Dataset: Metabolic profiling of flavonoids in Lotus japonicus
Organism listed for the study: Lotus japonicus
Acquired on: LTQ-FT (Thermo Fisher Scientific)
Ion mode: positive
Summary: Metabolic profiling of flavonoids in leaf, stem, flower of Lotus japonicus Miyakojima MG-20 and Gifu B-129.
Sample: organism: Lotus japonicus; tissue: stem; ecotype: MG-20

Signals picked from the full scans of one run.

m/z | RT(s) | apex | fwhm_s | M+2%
308.0003 | 705 | 1.3e4 | 9 | -
309.9975 | 709 | 1.3e4 | 31 | -
308.0003 | 709 | 1.1e4 | 5 | -
235.1803 | 709 | 9.5e3 | 11 | -
308.0003 | 716 | 1.1e4 | 6 | -
249.2057 | 719 | 9.3e3 | 12 | -
249.2058 | 729 | 9.6e3 | 17 | -
308.0004 | 730 | 1.2e4 | 19 | -
235.1803 | 730 | 9.9e3 | 19 | -
332.0948 | 730 | 9.5e3 | 6 | -
450.1579 | 732 | 2.4e4 | 11 | -
235.1803 | 734 | 9.9e3 | 25 | -
332.1338 | 740 | 2.0e4 | 9 | -
309.9974 | 742 | 1.1e4 | 9 | -
322.1064 | 747 | 1.3e4 | 9 | -
249.2058 | 747 | 1.0e4 | 11 | -
322.1065 | 753 | 1.9e4 | 15 | -
512.1476 | 754 | 8.9e3 | 8 | -
349.0326 | 758 | 1.2e4 | 17 | -
235.1803 | 760 | 1.1e4 | 18 | -
1139.6496 | 761 | 1.3e4 | 45 | -
309.9973 | 763 | 9.8e3 | 12 | -
306.5797 | 764 | 3.6e4 | 8 | -
306.5773 | 764 | 1.6e4 | 8 | -
308.0004 | 771 | 1.0e4 | 8 | -
333.0603 | 772 | 1.9e4 | 27 | -
349.0327 | 772 | 1.3e4 | 17 | -
317.0953 | 774 | 1.0e4 | 14 | -
376.0379 | 775 | 1.8e4 | 78 | -
428.1760 | 775 | 8.6e3 | 7 | -
309.9975 | 777 | 1.1e4 | 19 | -
814.9867 | 782 | 1.0e4 | 4 | -
279.1549 | 783 | 2.9e4 | 15 | -
896.3228 | 786 | 3.1e4 | 7 | -
787.2105 | 787 | 9.0e3 | 10 | -
380.3005 | 788 | 3.4e4 | 15 | -
516.2283 | 788 | 1.1e4 | 11 | -
458.2229 | 789 | 1.4e4 | 10 | -
646.2548 | 790 | 8.6e3 | 14 | -
1232.7876 | 791 | 1.5e4 | 15 | 29
249.2058 | 791 | 8.8e3 | 16 | -
461.2603 | 793 | 1.4e4 | 8 | -
496.1229 | 795 | 1.6e4 | 12 | -
670.0834 | 795 | 9.1e3 | 9 | 56
398.2019 | 796 | 1.1e4 | 12 | -
235.1803 | 796 | 1.1e4 | 8 | -
385.1287 | 797 | 1.2e4 | 8 | -
245.0766 | 797 | 8.9e3 | 6 | -
249.2058 | 798 | 8.8e3 | 6 | -
818.9810 | 800 | 3.0e4 | 35 | -
812.9896 | 800 | 2.3e4 | 35 | -
308.0004 | 800 | 1.1e4 | 26 | -
349.1104 | 801 | 1.4e4 | 10 | -
344.1550 | 802 | 1.5e4 | 8 | -
314.0909 | 803 | 1.7e4 | 11 | -
532.1868 | 804 | 9.1e3 | 33 | -
249.2058 | 804 | 8.3e3 | 7 | -
414.2345 | 807 | 3.5e4 | 10 | -
235.1803 | 807 | 1.6e4 | 10 | -
367.1031 | 807 | 9.4e3 | 9 | -
308.0004 | 808 | 1.6e4 | 21 | 89
1118.7203 | 809 | 8.8e3 | 34 | -
378.0349 | 810 | 2.1e4 | 226 | -
349.9929 | 810 | 1.0e4 | 22 | -
540.6119 | 812 | 1.9e4 | 15 | -
351.0007 | 812 | 8.5e3 | 23 | -
376.0379 | 813 | 2.2e4 | 77 | -
249.2056 | 815 | 8.3e3 | 6 | -
235.1803 | 816 | 1.6e4 | 14 | -
387.2236 | 817 | 3.6e4 | 9 | -
314.0908 | 817 | 2.7e4 | 17 | -
820.9780 | 818 | 9.1e3 | 35 | -
483.0654 | 819 | 2.1e4 | 34 | -
704.2238 | 819 | 1.4e4 | 20 | -
664.2289 | 821 | 3.1e4 | 18 | -
249.2057 | 823 | 1.1e4 | 10 | -
314.0909 | 824 | 3.2e4 | 5 | -
362.0855 | 824 | 2.5e4 | 4 | -
537.1422 | 824 | 9.8e3 | 17 | -
362.0859 | 827 | 2.8e4 | 4 | -
380.3002 | 827 | 1.8e4 | 4 | -
646.2549 | 829 | 1.2e4 | 10 | -
818.2915 | 831 | 2.1e4 | 12 | -
420.1110 | 831 | 1.2e4 | 19 | -
380.3005 | 832 | 2.9e4 | 12 | -
669.1843 | 832 | 2.7e4 | 24 | 7
529.2236 | 832 | 1.9e4 | 12 | -
1232.7881 | 832 | 1.1e4 | 12 | -
460.2399 | 834 | 2.8e4 | 8 | -
579.2027 | 834 | 8.9e3 | 13 | -
382.2070 | 835 | 1.5e4 | 13 | -
249.2058 | 839 | 1.0e4 | 18 | -
384.2226 | 840 | 9.6e3 | 9 | -
314.0891 | 842 | 3.1e4 | 9 | -
249.2058 | 844 | 9.4e3 | 9 | -
315.0889 | 845 | 8.8e3 | 7 | -
313.5876 | 846 | 3.1e4 | 7 | -
649.1562 | 846 | 2.0e4 | 8 | -
637.1885 | 846 | 1.6e4 | 7 | -
439.1434 | 846 | 1.4e4 | 7 | -
313.5850 | 846 | 1.4e4 | 8 | -
1253.3399 | 847 | 1.1e4 | 6 | -
440.1512 | 847 | 1.0e4 | 8 | -
681.0937 | 847 | 9.6e3 | 9 | -
498.1319 | 847 | 9.4e3 | 8 | -
638.1969 | 848 | 1.0e4 | 6 | -
309.9975 | 849 | 1.3e4 | 27 | -
308.0004 | 849 | 1.2e4 | 13 | -
665.1216 | 849 | 1.1e4 | 9 | -
432.1800 | 850 | 1.1e4 | 8 | 27
868.2706 | 851 | 2.0e4 | 10 | -
217.1009 | 851 | 8.6e3 | 7 | -
609.2672 | 852 | 1.5e4 | 217 | -
476.1760 | 852 | 1.3e4 | 7 | -
430.2798 | 852 | 9.6e3 | 8 | -
304.6405 | 852 | 9.5e3 | 155 | -
415.1460 | 852 | 9.2e3 | 6 | -
275.1099 | 852 | 8.9e3 | 9 | -
420.1111 | 853 | 1.3e4 | 10 | -
414.1387 | 854 | 1.2e4 | 8 | -
669.1845 | 856 | 3.0e4 | 12 | -
309.9975 | 861 | 1.2e4 | 23 | -
249.2058 | 861 | 1.1e4 | 18 | -
649.2182 | 862 | 3.3e4 | 13 | 4
818.9810 | 863 | 2.0e4 | 13 | 39
687.1738 | 863 | 8.5e3 | 13 | -
782.2550 | 863 | 8.4e3 | 9 | -
812.9897 | 864 | 1.8e4 | 10 | -
235.1803 | 866 | 1.1e4 | 41 | -
308.0005 | 867 | 1.2e4 | 24 | -
271.1877 | 871 | 1.0e4 | 26 | -
589.1197 | 872 | 8.6e3 | 7 | -
914.2981 | 873 | 3.8e4 | 9 | -
235.1802 | 876 | 1.0e4 | 5 | -
308.0004 | 878 | 1.2e4 | 13 | -
249.2057 | 878 | 9.6e3 | 5 | -
649.2181 | 879 | 3.4e4 | 8 | -
687.1736 | 879 | 8.3e3 | 8 | -
786.3019 | 881 | 3.2e4 | 7 | 14
309.9975 | 882 | 1.1e4 | 11 | -
386.2898 | 882 | 8.3e3 | 11 | -
818.9809 | 883 | 1.5e4 | 15 | -
388.1959 | 883 | 9.7e3 | 9 | -
1238.7776 | 883 | 9.3e3 | 11 | 31
814.9868 | 884 | 2.9e4 | 16 | 102
812.9895 | 884 | 1.2e4 | 14 | -
271.1877 | 886 | 8.6e3 | 9 | -
249.2058 | 889 | 1.2e4 | 12 | -
376.0378 | 895 | 1.7e4 | 33 | -
308.0004 | 895 | 1.3e4 | 12 | -
271.1878 | 896 | 9.7e3 | 18 | -
235.1803 | 899 | 1.2e4 | 34 | -
309.9975 | 900 | 1.4e4 | 18 | -
249.2058 | 900 | 1.2e4 | 12 | -
378.0349 | 904 | 1.6e4 | 15 | -
308.0004 | 906 | 1.3e4 | 11 | -
275.1098 | 909 | 1.5e4 | 5 | -
322.0966 | 909 | 1.4e4 | 9 | -
525.2151 | 910 | 1.2e4 | 11 | -
505.2487 | 911 | 2.1e4 | 7 | -
527.2306 | 911 | 1.9e4 | 7 | -
270.1544 | 911 | 9.3e3 | 7 | -
664.2289 | 912 | 3.0e4 | 20 | 11
669.1842 | 913 | 2.0e4 | 34 | -
309.9974 | 913 | 1.4e4 | 10 | 40
249.2057 | 915 | 1.4e4 | 16 | -
271.1876 | 915 | 1.0e4 | 11 | -
644.6978 | 917 | 3.1e4 | 17 | -
663.1718 | 918 | 3.4e4 | 12 | -
512.1476 | 919 | 2.8e4 | 9 | -
213.7318 | 919 | 2.6e4 | 7 | -
679.1370 | 919 | 2.1e4 | 15 | -
213.7308 | 919 | 1.8e4 | 12 | -
213.7295 | 919 | 1.8e4 | 6 | -
695.1093 | 919 | 1.5e4 | 12 | -
552.1425 | 919 | 1.3e4 | 8 | -
383.1051 | 919 | 9.2e3 | 10 | -
703.1031 | 920 | 1.4e4 | 11 | -
213.7279 | 920 | 1.1e4 | 4 | -
705.1000 | 921 | 9.8e3 | 8 | -
924.2809 | 922 | 2.2e4 | 7 | -
284.0987 | 923 | 2.4e4 | 8 | -
321.5956 | 923 | 1.4e4 | 5 | -
631.1101 | 923 | 1.0e4 | 7 | -
401.2392 | 924 | 3.0e4 | 8 | -
629.1117 | 924 | 2.5e4 | 7 | -
930.2929 | 924 | 2.4e4 | 6 | -
308.0004 | 924 | 1.5e4 | 16 | -
383.1446 | 924 | 1.4e4 | 8 | -
309.9974 | 924 | 1.4e4 | 16 | -
249.2059 | 924 | 1.1e4 | 13 | -
567.1903 | 924 | 9.2e3 | 6 | -
271.1877 | 930 | 1.0e4 | 14 | -
249.2057 | 931 | 1.0e4 | 3 | -
235.1803 | 934 | 1.1e4 | 14 | -
300.1049 | 936 | 9.8e3 | 4 | -
376.0379 | 938 | 2.1e4 | 72 | -
309.9975 | 938 | 1.4e4 | 18 | -
560.7071 | 940 | 8.3e3 | 8 | -
378.0349 | 941 | 1.9e4 | 50 | -
